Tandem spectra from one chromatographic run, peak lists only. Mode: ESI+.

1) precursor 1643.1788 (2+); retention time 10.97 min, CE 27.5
833.589 3664 | 832.586 5561 | 774.515 2915 | 773.512 5224 | 650.522 4685 |
649.519 9999 | 628.542 373 | 627.537 632 | 341.306 416

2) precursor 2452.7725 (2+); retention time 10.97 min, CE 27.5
1643.182 452 | 1642.185 783 | 833.589 2541 | 832.586 9999 | 824.613 456 |
774.513 1460 | 773.512 6821 | 650.523 2112 | 649.519 9457 | 627.536 609 |
341.307 314

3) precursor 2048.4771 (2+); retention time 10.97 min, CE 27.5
1643.187 411 | 1642.190 370 | 834.592 640 | 833.589 3806 | 832.586 8471 |
775.519 504 | 774.515 2510 | 773.512 5971 | 651.526 565 | 650.522 3859 |
649.519 9999 | 627.536 757 | 341.306 339

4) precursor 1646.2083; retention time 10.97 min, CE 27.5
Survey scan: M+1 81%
651.527 380 | 650.521 496 | 184.074 9999 | 125.000 367

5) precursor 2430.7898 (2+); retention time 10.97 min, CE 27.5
1643.193 799 | 1621.195 1116 | 1620.208 2064 | 834.594 2590 | 833.588 7060 |
833.431 499 | 832.586 8334 | 824.621 870 | 811.609 2331 | 810.603 9999 |
809.583 1286 | 808.581 1688 | 783.572 711 | 782.577 732 | 775.519 1359 |
774.515 4343 | 773.514 5546 | 750.516 628 | 749.516 1356 | 724.497 634 |
651.525 2278 | 650.522 5580 | 649.623 548 | 649.519 7836 | 627.535 819 |
626.522 627 | 625.521 1047 | 341.306 508

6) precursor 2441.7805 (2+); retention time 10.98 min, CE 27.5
1644.187 363 | 1643.178 744 | 1642.191 752 | 1619.181 343 | 834.592 947 |
833.588 4279 | 832.586 9999 | 824.624 306 | 811.607 459 | 810.606 1174 |
809.591 754 | 808.585 1495 | 775.523 503 | 774.516 2785 | 773.511 6513 |
750.522 374 | 749.514 773 | 651.531 771 | 650.522 3039 | 649.519 8520 |
627.537 573 | 625.519 1194

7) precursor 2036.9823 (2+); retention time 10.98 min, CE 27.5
1643.182 323 | 1642.188 509 | 1620.184 369 | 834.591 823 | 833.589 4133 |
832.585 9311 | 824.612 404 | 811.606 643 | 810.603 2386 | 809.594 623 |
808.586 1143 | 775.520 680 | 774.514 2854 | 773.511 6210 | 749.516 591 |
651.532 599 | 650.523 4128 | 649.519 9999 | 628.538 341 | 627.536 734 |
626.526 391 | 625.519 745 | 341.306 325

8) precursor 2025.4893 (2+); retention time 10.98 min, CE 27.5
2127.540 385 | 1621.198 738 | 1620.211 1799 | 834.596 1412 | 833.587 4726 |
832.586 7436 | 825.623 425 | 824.627 641 | 811.607 2423 | 810.604 9999 |
809.591 883 | 808.584 1839 | 786.602 519 | 783.572 503 | 782.579 399 |
775.520 959 | 774.515 2773 | 773.512 5107 | 750.516 631 | 749.511 926 |
651.529 971 | 650.523 3862 | 649.520 8007 | 628.540 350 | 627.541 656 |
625.516 1286 | 599.502 370 | 341.306 408

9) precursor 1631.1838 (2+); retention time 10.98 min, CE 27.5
3133.055 345 | 2772.044 328 | 1313.892 326 | 1226.375 332 | 833.591 2301 |
832.584 7192 | 832.428 396 | 820.620 498 | 811.609 403 | 810.606 1727 |
809.592 524 | 808.589 1766 | 774.513 1691 | 773.512 5893 | 750.524 411 |
749.500 994 | 650.522 3071 | 649.519 9999 | 649.410 442 | 627.540 952 |
626.521 393 | 625.518 1240 | 526.329 627 | 506.367 446 | 341.306 584

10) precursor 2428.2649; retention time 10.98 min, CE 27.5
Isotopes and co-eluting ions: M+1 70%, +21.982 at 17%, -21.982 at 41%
833.591 1699 | 832.585 4301 | 782.570 870 | 775.519 425 | 774.515 1382 |
773.513 4484 | 723.497 661 | 651.526 383 | 650.523 3325 | 649.519 9999 |
627.539 556 | 625.526 382 | 599.503 839 | 341.307 475 | 198.090 917 |
184.074 1637

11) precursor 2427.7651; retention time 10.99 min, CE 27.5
2293.129 351 | 833.586 1642 | 832.586 5751 | 782.570 578 | 774.511 1692 |
773.511 5122 | 723.495 601 | 650.523 2842 | 649.519 9999 | 627.537 715 |
599.508 1055 | 577.523 520 | 489.243 311 | 341.306 492 | 198.090 1113 |
184.074 2296

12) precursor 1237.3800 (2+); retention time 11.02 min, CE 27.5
833.590 1543 | 832.586 4226 | 774.515 1517 | 773.512 4235 | 650.522 2883 |
649.519 9999 | 627.535 814 | 341.307 361

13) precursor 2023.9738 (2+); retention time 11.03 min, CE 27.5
1593.169 330 | 834.588 1544 | 833.589 4555 | 832.586 9687 | 824.624 419 |
809.592 350 | 808.587 1001 | 783.574 953 | 782.571 1931 | 775.518 898 |
774.514 3071 | 773.513 6454 | 749.511 720 | 724.498 391 | 723.498 1290 |
651.525 1144 | 650.523 4890 | 649.518 9999 | 627.539 654 | 625.515 901 |
600.509 518 | 599.503 1402 | 489.239 384

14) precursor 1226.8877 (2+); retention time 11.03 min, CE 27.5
1224.049 434 | 834.586 585 | 833.591 2676 | 832.582 3208 | 810.600 975 |
809.586 948 | 808.588 1262 | 775.522 971 | 774.512 2729 | 773.510 4262 |
750.521 991 | 749.513 1267 | 718.291 425 | 651.529 1846 | 650.523 4968 |
649.519 9999 | 649.411 550 | 633.961 411 | 627.533 1645 | 626.522 1675 |
625.511 1826 | 526.334 432 | 468.041 364 | 453.573 370 | 236.617 303 |
198.091 306 | 185.076 486 | 184.074 7587

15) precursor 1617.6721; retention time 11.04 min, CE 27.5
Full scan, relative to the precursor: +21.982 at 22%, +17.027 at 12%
1599.896 515 | 833.597 510 | 832.583 3274 | 828.492 417 | 808.586 1161 |
797.347 379 | 782.577 502 | 774.513 586 | 773.507 3945 | 749.514 716 |
723.498 795 | 650.524 1628 | 649.518 9999 | 627.538 758 | 625.522 1767 |
603.540 599 | 599.505 1451 | 507.223 407 | 507.153 503 | 499.426 385 |
489.239 413 | 455.244 379 | 415.736 319 | 351.893 376 | 198.089 589 |
184.074 1841 | 146.982 3813

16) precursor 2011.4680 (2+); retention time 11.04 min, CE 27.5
3397.176 588 | 3356.630 667 | 2435.821 641 | 833.588 4052 | 832.586 8461 |
810.605 1098 | 809.585 902 | 808.586 4043 | 783.577 786 | 782.568 3015 |
775.519 705 | 774.517 2976 | 773.511 7099 | 749.514 2296 | 723.498 1916 |
653.712 559 | 651.521 603 | 650.523 3986 | 649.519 9999 | 627.537 946 |
626.528 972 | 625.521 3298 | 600.510 825 | 599.505 1489 | 385.462 446 |
308.584 349 | 289.547 338

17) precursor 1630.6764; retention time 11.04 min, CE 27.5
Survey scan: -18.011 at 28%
833.590 776 | 832.584 3012 | 808.585 846 | 774.518 639 | 773.515 3464 |
750.519 345 | 749.512 1150 | 650.522 2300 | 649.518 9999 | 627.540 524 |
626.524 673 | 625.520 2073 | 603.540 577 | 489.237 346 | 341.309 579 |
316.613 305 | 198.089 666 | 184.074 6103 | 146.982 3784

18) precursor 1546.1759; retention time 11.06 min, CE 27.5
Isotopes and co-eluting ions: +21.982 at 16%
184.074 9999

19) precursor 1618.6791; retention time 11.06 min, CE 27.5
833.587 301 | 832.587 2832 | 808.584 3164 | 774.518 335 | 773.510 3737 |
749.512 3518 | 650.520 1307 | 649.518 9999 | 627.539 591 | 626.524 487 |
625.519 6889 | 603.538 1755 | 465.240 365 | 341.307 498 | 198.089 651 |
184.074 981 | 146.982 5502

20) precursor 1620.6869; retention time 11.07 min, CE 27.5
810.603 423 | 184.074 9999 | 146.982 363 | 125.000 301

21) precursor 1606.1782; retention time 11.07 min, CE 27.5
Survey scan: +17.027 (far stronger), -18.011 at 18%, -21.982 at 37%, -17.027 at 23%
1325.219 716 | 832.585 869 | 809.585 596 | 808.585 2595 | 773.514 1142 |
749.514 3654 | 661.320 594 | 649.520 3554 | 648.576 530 | 625.519 5380 |
603.539 1772 | 600.478 497 | 432.883 469 | 284.883 403 | 250.947 393 |
200.771 459 | 198.089 1199 | 185.078 534 | 184.074 9999 | 161.346 326 |
157.653 319 | 152.872 361 | 146.982 3720

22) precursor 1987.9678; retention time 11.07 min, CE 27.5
832.586 666 | 810.595 507 | 809.588 2402 | 808.585 7587 | 783.580 348 |
782.576 316 | 773.517 522 | 750.516 1892 | 749.512 6313 | 723.501 410 |
649.520 1200 | 627.533 523 | 626.522 3354 | 625.519 9999 | 604.541 903 |
603.538 2612 | 599.506 309 | 465.241 472 | 198.090 1343 | 184.074 6464 |
146.982 5488

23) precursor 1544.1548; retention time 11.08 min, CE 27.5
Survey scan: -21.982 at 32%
1168.695 545 | 315.066 359 | 236.644 400 | 184.074 9999 | 125.001 307

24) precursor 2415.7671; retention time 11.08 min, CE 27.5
951.005 3359 | 808.584 5527 | 750.513 2693 | 749.513 4416 | 649.516 4960 |
626.525 5834 | 625.521 9364 | 603.543 3117 | 536.859 2486 | 467.619 2261 |
367.487 1950 | 321.448 1784 | 198.090 2861 | 184.074 9999 | 168.617 1504 |
165.641 1457

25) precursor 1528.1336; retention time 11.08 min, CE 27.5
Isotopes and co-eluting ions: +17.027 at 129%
1355.266 1137 | 1119.253 1001 | 775.837 909 | 315.860 909 | 206.021 916 |
184.074 9999 | 157.352 862 | 153.016 817 | 149.970 834

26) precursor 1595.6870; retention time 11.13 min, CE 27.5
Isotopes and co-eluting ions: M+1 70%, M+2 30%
810.604 309 | 809.588 814 | 808.585 1041 | 750.517 908 | 749.512 1189 |
626.522 1804 | 625.519 2575 | 604.539 501 | 603.536 615 | 198.090 379 |
184.074 9999 | 146.982 2077

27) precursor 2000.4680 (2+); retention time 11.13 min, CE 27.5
3199.835 611 | 3093.857 644 | 1138.199 547 | 1121.755 538 | 917.710 607 |
833.588 754 | 832.578 2101 | 810.600 545 | 809.590 3628 | 808.584 9999 |
773.515 1324 | 750.519 2654 | 749.515 5112 | 650.526 869 | 649.518 2468 |
626.522 2500 | 625.519 7987 | 603.537 1877 | 570.653 478

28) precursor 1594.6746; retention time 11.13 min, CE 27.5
809.590 793 | 808.586 4484 | 750.514 708 | 749.512 4858 | 626.522 1313 |
625.519 9999 | 604.542 327 | 603.537 2905 | 465.238 466 | 198.090 815 |
184.074 1345 | 146.982 4960

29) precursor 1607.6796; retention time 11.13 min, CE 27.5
1232.831 1166 | 1081.292 1495 | 1034.412 1158 | 808.588 1888 | 649.522 1427 |
626.526 1676 | 625.523 4448 | 522.694 905 | 476.211 911 | 276.668 794 |
184.074 9999 | 173.268 638 | 166.912 743 | 161.354 537 | 146.982 2334 |
113.862 528

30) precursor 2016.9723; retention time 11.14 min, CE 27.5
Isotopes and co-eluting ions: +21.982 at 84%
1742.530 466 | 1196.322 410 | 957.265 390 | 786.606 1258 | 693.443 409 |
604.528 408 | 603.546 337 | 600.339 314 | 551.059 300 | 510.041 312 |
498.433 350 | 342.071 312 | 184.074 9999

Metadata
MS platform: Thermo Q Exactive Orbitrap
Study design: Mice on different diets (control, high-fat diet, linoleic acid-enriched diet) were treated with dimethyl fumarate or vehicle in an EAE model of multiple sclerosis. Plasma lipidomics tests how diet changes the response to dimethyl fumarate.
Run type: pooled QC
Sample: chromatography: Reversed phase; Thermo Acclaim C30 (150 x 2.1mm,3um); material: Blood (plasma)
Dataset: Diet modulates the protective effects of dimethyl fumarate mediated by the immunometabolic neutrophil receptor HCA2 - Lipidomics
